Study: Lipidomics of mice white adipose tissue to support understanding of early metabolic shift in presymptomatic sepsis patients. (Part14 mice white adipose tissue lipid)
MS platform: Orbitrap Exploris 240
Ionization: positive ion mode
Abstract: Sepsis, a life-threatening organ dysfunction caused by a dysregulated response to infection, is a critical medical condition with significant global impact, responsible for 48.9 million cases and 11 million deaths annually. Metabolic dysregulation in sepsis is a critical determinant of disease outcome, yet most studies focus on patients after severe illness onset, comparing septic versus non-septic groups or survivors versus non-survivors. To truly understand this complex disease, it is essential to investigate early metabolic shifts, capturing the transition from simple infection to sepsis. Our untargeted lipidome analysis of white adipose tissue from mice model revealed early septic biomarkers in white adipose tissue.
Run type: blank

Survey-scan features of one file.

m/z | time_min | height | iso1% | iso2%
570.458 | 13.24 | 3.8e5 | - | -
733.544 | 13.24 | 3.6e5 | - | -
894.659 | 13.24 | 3.5e5 | 83 | -
768.692 | 13.24 | 3.2e5 | - | -
727.540 | 13.24 | 2.9e5 | - | -
907.667 | 13.24 | 2.7e5 | - | -
836.957 | 13.24 | 2.5e5 | 110 | -
776.905 | 13.24 | 2.4e5 | - | -
849.626 | 13.24 | 2.4e5 | 89 | -
763.437 | 13.24 | 2.4e5 | - | -
803.590 | 13.25 | 8.6e5 | - | -
772.569 | 13.25 | 8.6e5 | - | -
783.454 | 13.25 | 6.3e5 | - | -
892.660 | 13.25 | 5.7e5 | - | -
839.618 | 13.25 | 5.6e5 | 63 | -
861.631 | 13.25 | 5.6e5 | - | -
767.066 | 13.25 | 5.4e5 | 88 | -
801.713 | 13.25 | 5.4e5 | - | -
779.240 | 13.25 | 5.3e5 | - | -
764.895 | 13.25 | 5.2e5 | - | -
827.107 | 13.25 | 5.2e5 | 84 | -
816.349 | 13.25 | 4.6e5 | - | -
765.186 | 13.25 | 4.3e5 | - | -
801.842 | 13.25 | 4.3e5 | - | -
786.579 | 13.25 | 4.3e5 | - | -
821.728 | 13.25 | 3.7e5 | - | -
803.343 | 13.25 | 3.7e5 | - | -
750.433 | 13.25 | 3.2e5 | - | -
893.072 | 13.25 | 3.0e5 | - | -
830.984 | 13.25 | 2.8e5 | - | -
1125.581 | 13.25 | 2.6e5 | 117 | -
816.099 | 13.26 | 7.1e5 | - | -
808.845 | 13.26 | 5.5e5 | - | -
805.096 | 13.26 | 5.4e5 | - | -
770.568 | 13.26 | 5.4e5 | - | -
859.631 | 13.26 | 5.3e5 | - | -
839.866 | 13.26 | 5.2e5 | - | -
852.626 | 13.26 | 5.0e5 | - | -
915.678 | 13.26 | 5.0e5 | - | -
825.480 | 13.26 | 4.7e5 | - | -
784.244 | 13.26 | 4.4e5 | - | -
794.459 | 13.26 | 4.2e5 | - | -
769.567 | 13.26 | 4.0e5 | - | -
805.465 | 13.26 | 4.0e5 | - | -
808.718 | 13.26 | 3.8e5 | - | -
829.108 | 13.26 | 3.8e5 | - | -
747.058 | 13.26 | 3.8e5 | - | -
732.543 | 13.26 | 3.7e5 | - | -
800.089 | 13.26 | 3.6e5 | - | -
781.825 | 13.26 | 3.5e5 | - | -
904.671 | 13.26 | 3.5e5 | - | -
783.203 | 13.26 | 3.4e5 | - | -
1096.811 | 13.26 | 3.4e5 | - | -
756.896 | 13.26 | 3.4e5 | - | -
856.636 | 13.26 | 3.4e5 | - | -
1009.747 | 13.26 | 3.2e5 | - | -
696.650 | 13.26 | 3.2e5 | - | -
748.442 | 13.26 | 3.2e5 | - | -
913.670 | 13.26 | 3.1e5 | - | -
808.968 | 13.26 | 3.1e5 | - | -
747.223 | 13.26 | 2.9e5 | - | -
1038.768 | 13.26 | 2.6e5 | - | -
709.515 | 13.27 | 8.3e5 | 39 | -
823.355 | 13.27 | 7.0e5 | - | -
766.235 | 13.27 | 6.8e5 | 101 | -
834.617 | 13.27 | 6.3e5 | - | -
823.227 | 13.27 | 6.3e5 | - | -
757.560 | 13.27 | 6.0e5 | 43 | -
799.838 | 13.27 | 5.8e5 | - | -
808.595 | 13.27 | 5.6e5 | 43 | -
776.076 | 13.27 | 5.6e5 | - | -
848.871 | 13.27 | 5.5e5 | - | -
815.976 | 13.27 | 5.3e5 | 65 | -
916.086 | 13.27 | 5.3e5 | - | -
805.216 | 13.27 | 5.3e5 | - | -
792.333 | 13.27 | 5.2e5 | - | -
827.233 | 13.27 | 5.2e5 | - | -
624.237 | 13.27 | 5.2e5 | 54 | -
796.210 | 13.27 | 5.2e5 | - | -
841.617 | 13.27 | 5.1e5 | 51 | -
810.845 | 13.27 | 5.0e5 | - | -
816.224 | 13.27 | 4.9e5 | - | -
865.635 | 13.27 | 4.7e5 | - | -
1125.832 | 13.27 | 4.7e5 | - | -
724.536 | 13.27 | 4.6e5 | - | -
777.948 | 13.27 | 4.4e5 | - | -
796.335 | 13.27 | 4.4e5 | - | -
825.606 | 13.27 | 4.4e5 | - | -
746.889 | 13.27 | 4.4e5 | - | -
915.883 | 13.27 | 4.3e5 | - | -
778.075 | 13.27 | 4.3e5 | - | -
823.479 | 13.27 | 4.3e5 | - | -
797.713 | 13.27 | 4.2e5 | - | -
821.481 | 13.27 | 4.2e5 | - | -
784.022 | 13.27 | 3.9e5 | - | -
830.733 | 13.27 | 3.8e5 | - | -
764.940 | 13.27 | 3.8e5 | - | -
763.228 | 13.27 | 3.8e5 | 102 | -
838.114 | 13.27 | 3.7e5 | - | -
805.342 | 13.27 | 3.7e5 | - | -
1140.592 | 13.27 | 3.4e5 | - | -
795.961 | 13.27 | 3.1e5 | - | -
847.245 | 13.27 | 3.1e5 | - | -
869.140 | 13.27 | 2.9e5 | 139 | -
792.707 | 13.27 | 2.7e5 | - | -
817.605 | 13.28 | 8.8e5 | 90 | -
759.563 | 13.28 | 8.4e5 | - | -
810.721 | 13.28 | 8.1e5 | - | -
796.086 | 13.28 | 7.8e5 | - | -
750.558 | 13.28 | 7.5e5 | - | -
790.583 | 13.28 | 7.5e5 | - | -
774.453 | 13.28 | 7.0e5 | - | -
780.907 | 13.28 | 6.5e5 | - | -
751.558 | 13.28 | 6.3e5 | - | -
763.118 | 13.28 | 6.2e5 | - | -
821.605 | 13.28 | 6.0e5 | - | -
803.471 | 13.28 | 5.8e5 | - | -
828.859 | 13.28 | 5.7e5 | - | -
823.606 | 13.28 | 5.4e5 | - | -
756.446 | 13.28 | 5.4e5 | - | -
843.496 | 13.28 | 5.3e5 | - | -
817.851 | 13.28 | 5.2e5 | - | -
779.454 | 13.28 | 5.2e5 | - | -
881.648 | 13.28 | 5.1e5 | - | -
758.115 | 13.28 | 5.0e5 | - | -
797.838 | 13.28 | 5.0e5 | - | -
814.350 | 13.28 | 5.0e5 | - | -
812.721 | 13.28 | 5.0e5 | - | -
763.007 | 13.28 | 4.9e5 | - | -
797.588 | 13.28 | 4.8e5 | 131 | -
785.203 | 13.28 | 4.8e5 | - | -
819.726 | 13.28 | 4.7e5 | - | -
836.239 | 13.28 | 4.7e5 | - | -
812.472 | 13.28 | 4.6e5 | - | -
784.954 | 13.28 | 4.5e5 | 92 | -
867.010 | 13.28 | 4.4e5 | - | -
830.859 | 13.28 | 4.4e5 | - | -
754.557 | 13.28 | 4.4e5 | 98 | -
852.501 | 13.28 | 4.3e5 | - | -
863.633 | 13.28 | 4.2e5 | - | -
819.978 | 13.28 | 4.0e5 | - | -
817.978 | 13.28 | 3.8e5 | - | -
758.224 | 13.28 | 3.8e5 | - | -
780.685 | 13.28 | 3.7e5 | 125 | -
797.964 | 13.28 | 3.6e5 | - | -
792.087 | 13.28 | 3.6e5 | - | -
751.446 | 13.28 | 3.4e5 | - | -
777.695 | 13.28 | 3.3e5 | - | -
904.274 | 13.28 | 3.3e5 | - | -
898.661 | 13.28 | 3.3e5 | - | -
865.261 | 13.28 | 3.3e5 | - | -
859.755 | 13.28 | 3.3e5 | - | -
917.672 | 13.28 | 3.2e5 | - | -
790.830 | 13.28 | 3.2e5 | - | -
861.755 | 13.28 | 3.2e5 | - | -
1067.789 | 13.28 | 3.0e5 | - | -
787.204 | 13.28 | 2.8e5 | - | -
991.731 | 13.28 | 2.7e5 | - | -
1053.280 | 13.28 | 2.5e5 | - | -
819.603 | 13.29 | 7.9e5 | - | -
779.575 | 13.29 | 7.5e5 | 73 | -
830.610 | 13.29 | 6.8e5 | - | -
774.236 | 13.29 | 6.7e5 | 105 | -
799.714 | 13.29 | 6.0e5 | - | -
764.782 | 13.29 | 5.9e5 | - | -
850.626 | 13.29 | 5.7e5 | - | -
775.908 | 13.29 | 5.5e5 | - | -
787.134 | 13.29 | 5.2e5 | 86 | -
857.634 | 13.29 | 5.1e5 | - | -
799.464 | 13.29 | 5.1e5 | - | -
777.235 | 13.29 | 4.9e5 | 160 | -
835.990 | 13.29 | 4.9e5 | 76 | -
852.250 | 13.29 | 4.8e5 | - | -
759.895 | 13.29 | 4.7e5 | - | -
927.489 | 13.29 | 4.7e5 | - | -
888.651 | 13.29 | 4.5e5 | - | -
810.471 | 13.29 | 4.4e5 | - | -
846.625 | 13.29 | 4.4e5 | - | -
838.241 | 13.29 | 4.3e5 | - | -
825.231 | 13.29 | 4.3e5 | - | -
843.744 | 13.29 | 4.1e5 | - | -
890.652 | 13.29 | 4.1e5 | - | -
753.558 | 13.29 | 4.1e5 | - | -
837.865 | 13.29 | 4.0e5 | - | -
784.132 | 13.29 | 3.9e5 | - | -
787.246 | 13.29 | 3.7e5 | - | -
793.584 | 13.29 | 3.7e5 | 132 | -
828.983 | 13.29 | 3.7e5 | - | -
856.005 | 13.29 | 3.6e5 | - | -
741.769 | 13.29 | 3.3e5 | 101 | -
805.264 | 13.29 | 3.2e5 | - | -
754.669 | 13.29 | 3.2e5 | 180 | -
992.739 | 13.29 | 3.2e5 | - | -
924.270 | 13.29 | 3.2e5 | 82 | -
859.498 | 13.29 | 3.1e5 | - | -
1154.604 | 13.29 | 3.1e5 | - | -
771.234 | 13.29 | 3.0e5 | - | -
836.366 | 13.29 | 3.0e5 | - | -
824.858 | 13.29 | 2.9e5 | - | -
848.999 | 13.29 | 2.7e5 | - | -
452.395 | 13.29 | 2.5e5 | - | -
927.891 | 13.29 | 2.4e5 | - | -
533.280 | 13.29 | 2.4e5 | - | -
761.561 | 13.30 | 8.3e5 | - | -
812.598 | 13.30 | 6.7e5 | - | -
825.356 | 13.30 | 6.2e5 | - | -
756.561 | 13.30 | 6.1e5 | - | -
766.120 | 13.30 | 6.0e5 | - | -
783.577 | 13.30 | 5.9e5 | 75 | -
766.009 | 13.30 | 5.7e5 | - | -
814.100 | 13.30 | 5.7e5 | - | -
776.018 | 13.30 | 5.6e5 | - | -
832.236 | 13.30 | 5.5e5 | 53 | -
839.740 | 13.30 | 5.3e5 | - | -
845.121 | 13.30 | 5.1e5 | - | -
843.119 | 13.30 | 5.1e5 | 98 | -
788.690 | 13.30 | 5.0e5 | - | -
845.244 | 13.30 | 5.0e5 | - | -
870.641 | 13.30 | 5.0e5 | - | -
811.601 | 13.30 | 4.7e5 | - | -
839.493 | 13.30 | 4.6e5 | - | -
846.997 | 13.30 | 4.5e5 | - | -
863.507 | 13.30 | 4.4e5 | - | -
806.847 | 13.30 | 4.4e5 | - | -
875.649 | 13.30 | 4.3e5 | - | -
939.099 | 13.30 | 4.2e5 | - | -
805.037 | 13.30 | 4.0e5 | - | -
804.967 | 13.30 | 3.9e5 | - | -
781.452 | 13.30 | 3.9e5 | - | -
800.034 | 13.30 | 3.9e5 | - | -
771.012 | 13.30 | 3.9e5 | - | -
784.577 | 13.30 | 3.9e5 | 123 | -
951.114 | 13.30 | 3.8e5 | - | -
740.219 | 13.30 | 3.6e5 | - | -
815.600 | 13.30 | 3.6e5 | - | -
1169.613 | 13.30 | 3.5e5 | - | -
793.695 | 13.30 | 3.5e5 | - | -
785.920 | 13.30 | 3.4e5 | - | -
939.301 | 13.30 | 3.4e5 | - | -
813.973 | 13.30 | 3.2e5 | - | -
766.345 | 13.30 | 3.2e5 | - | -
897.662 | 13.30 | 2.3e5 | - | -
785.581 | 13.31 | 8.9e5 | - | -
801.590 | 13.31 | 8.0e5 | - | -
788.581 | 13.31 | 7.6e5 | - | -
795.256 | 13.31 | 7.1e5 | 82 | -
801.466 | 13.31 | 6.7e5 | - | -
832.361 | 13.31 | 6.6e5 | - | -
834.237 | 13.31 | 6.3e5 | - | -
812.348 | 13.31 | 6.2e5 | - | -
825.107 | 13.31 | 6.1e5 | - | -
806.709 | 13.31 | 6.0e5 | 70 | -
837.616 | 13.31 | 5.9e5 | - | -
828.734 | 13.31 | 5.7e5 | - | -
790.465 | 13.31 | 5.5e5 | - | -
826.982 | 13.31 | 5.5e5 | - | -
794.209 | 13.31 | 5.5e5 | - | -
872.389 | 13.31 | 5.4e5 | - | -
826.857 | 13.31 | 5.4e5 | - | -
806.478 | 13.31 | 5.2e5 | - | -
837.991 | 13.31 | 5.2e5 | - | -
814.224 | 13.31 | 5.1e5 | - | -
854.252 | 13.31 | 4.9e5 | - | -
855.879 | 13.31 | 4.9e5 | - | -
743.547 | 13.31 | 4.8e5 | - | -
792.210 | 13.31 | 4.5e5 | - | -
861.508 | 13.31 | 4.4e5 | - | -
770.902 | 13.31 | 4.4e5 | - | -
771.124 | 13.31 | 4.3e5 | - | -
919.674 | 13.31 | 4.3e5 | - | -
754.777 | 13.31 | 4.3e5 | - | -
1140.343 | 13.31 | 4.3e5 | - | -
767.676 | 13.31 | 4.3e5 | 100 | -
793.474 | 13.31 | 4.2e5 | 95 | -
927.690 | 13.31 | 4.1e5 | - | -
782.466 | 13.31 | 3.9e5 | - | -
788.915 | 13.31 | 3.8e5 | - | -
841.745 | 13.31 | 3.6e5 | - | -
793.962 | 13.31 | 3.6e5 | - | -
1183.876 | 13.31 | 3.6e5 | - | -
772.457 | 13.31 | 3.5e5 | - | -
786.832 | 13.31 | 3.3e5 | - | -
824.985 | 13.31 | 3.3e5 | - | -
795.363 | 13.31 | 3.1e5 | - | -
800.145 | 13.31 | 3.1e5 | - | -
844.621 | 13.31 | 2.4e5 | - | -
866.762 | 13.31 | 2.4e5 | - | -
806.596 | 13.33 | 7.5e5 | - | -
792.028 | 13.33 | 7.2e5 | - | -
828.484 | 13.33 | 6.3e5 | - | -
796.585 | 13.33 | 6.3e5 | 73 | -
821.354 | 13.33 | 5.8e5 | - | -
819.481 | 13.33 | 5.6e5 | - | -
794.086 | 13.33 | 5.6e5 | - | -
791.919 | 13.33 | 5.5e5 | - | -
782.244 | 13.33 | 5.5e5 | - | -
848.624 | 13.33 | 5.4e5 | - | -
774.127 | 13.33 | 5.2e5 | 102 | -
842.996 | 13.33 | 5.0e5 | - | -
730.541 | 13.33 | 4.8e5 | - | -
828.609 | 13.33 | 4.8e5 | - | -
1154.854 | 13.33 | 4.8e5 | - | -
861.385 | 13.33 | 4.7e5 | - | -
821.109 | 13.33 | 4.7e5 | - | -
879.647 | 13.33 | 4.5e5 | - | -
777.460 | 13.33 | 4.5e5 | - | -
812.222 | 13.33 | 4.4e5 | - | -
950.705 | 13.33 | 4.4e5 | - | -
788.466 | 13.33 | 4.3e5 | - | -
854.127 | 13.33 | 4.3e5 | - | -
741.550 | 13.33 | 4.3e5 | - | -
858.002 | 13.33 | 4.3e5 | - | -
813.040 | 13.33 | 4.3e5 | - | -
814.938 | 13.33 | 4.3e5 | - | -
778.912 | 13.33 | 4.2e5 | - | -
762.896 | 13.33 | 4.0e5 | - | -
779.019 | 13.33 | 3.8e5 | - | -
973.719 | 13.33 | 3.8e5 | - | -
798.697 | 13.33 | 3.5e5 | - | -
203.086 | 13.33 | 3.5e5 | - | -
998.290 | 13.33 | 3.2e5 | - | -
769.233 | 13.33 | 3.1e5 | - | -
762.786 | 13.33 | 3.0e5 | - | -
798.260 | 13.33 | 3.0e5 | - | -
743.437 | 13.33 | 3.0e5 | - | -
870.391 | 13.33 | 2.9e5 | - | -
872.638 | 13.33 | 2.9e5 | - | -
1184.124 | 13.33 | 2.8e5 | - | -
749.888 | 13.33 | 2.6e5 | - | -
832.114 | 13.33 | 2.6e5 | - | -
846.233 | 13.33 | 2.4e5 | - | -
610.540 | 13.34 | 1.3e6 | 37 | -
605.585 | 13.34 | 8.1e5 | - | -
764.574 | 13.34 | 8.0e5 | - | -
798.476 | 13.34 | 7.7e5 | - | -
814.601 | 13.34 | 6.9e5 | - | -
753.222 | 13.34 | 6.8e5 | - | -
814.480 | 13.34 | 6.1e5 | - | -
798.367 | 13.34 | 5.9e5 | - | -
767.786 | 13.34 | 5.1e5 | - | -
835.617 | 13.34 | 5.0e5 | 100 | -
797.031 | 13.34 | 4.9e5 | - | -
626.514 | 13.34 | 4.8e5 | - | -
809.596 | 13.34 | 4.8e5 | - | -
767.899 | 13.34 | 4.7e5 | - | -
804.595 | 13.34 | 4.4e5 | 114 | -
779.129 | 13.34 | 4.2e5 | - | -
783.079 | 13.34 | 4.0e5 | - | -
796.809 | 13.34 | 3.9e5 | - | -
848.512 | 13.34 | 3.9e5 | - | -
787.025 | 13.34 | 3.9e5 | - | -
887.028 | 13.34 | 3.6e5 | - | -
826.736 | 13.34 | 3.6e5 | - | -
841.370 | 13.34 | 3.4e5 | - | -
865.012 | 13.34 | 3.1e5 | - | -
570.547 | 13.34 | 3.1e5 | - | -
769.120 | 13.34 | 3.0e5 | 126 | -
837.496 | 13.34 | 2.9e5 | - | -
759.452 | 13.34 | 2.8e5 | 129 | -
840.619 | 13.34 | 2.8e5 | - | -
1198.136 | 13.34 | 2.5e5 | 168 | -
202.078 | 13.35 | 1.5e6 | - | -
638.656 | 13.35 | 8.9e5 | 44 | -
850.250 | 13.35 | 5.5e5 | - | -
795.141 | 13.35 | 5.2e5 | - | -
824.278 | 13.35 | 5.1e5 | 92 | -
822.607 | 13.35 | 4.8e5 | - | -
786.913 | 13.35 | 4.7e5 | - | -
1212.896 | 13.35 | 4.5e5 | - | -
950.908 | 13.35 | 4.3e5 | - | -
790.362 | 13.35 | 4.2e5 | - | -
803.092 | 13.35 | 4.0e5 | - | -
985.732 | 13.35 | 3.9e5 | - | -
810.224 | 13.35 | 3.7e5 | - | -
746.555 | 13.35 | 3.5e5 | - | -
780.466 | 13.35 | 3.5e5 | 128 | -
756.339 | 13.35 | 3.3e5 | - | -
807.931 | 13.35 | 3.1e5 | - | -
810.346 | 13.35 | 2.9e5 | - | -
835.738 | 13.35 | 2.7e5 | - | -
973.924 | 13.36 | 4.1e5 | - | -
962.316 | 13.36 | 4.1e5 | - | -
962.715 | 13.36 | 3.8e5 | - | -
908.667 | 13.36 | 3.7e5 | - | -
762.563 | 13.36 | 3.5e5 | - | -
997.543 | 13.36 | 3.4e5 | - | -
910.670 | 13.36 | 3.4e5 | - | -
793.364 | 13.36 | 3.4e5 | - | -
864.640 | 13.36 | 3.3e5 | - | -
974.327 | 13.36 | 3.3e5 | - | -
587.549 | 13.36 | 2.6e5 | - | -
939.696 | 13.36 | 2.6e5 | - | -
1213.148 | 13.36 | 2.6e5 | - | -
824.116 | 13.36 | 2.4e5 | - | -
893.661 | 13.36 | 2.3e5 | - | -
565.567 | 13.37 | 7.2e5 | 42 | -
834.118 | 13.37 | 5.6e5 | - | -
775.575 | 13.37 | 5.2e5 | - | -
985.532 | 13.37 | 4.1e5 | - | -
877.645 | 13.37 | 4.0e5 | - | -
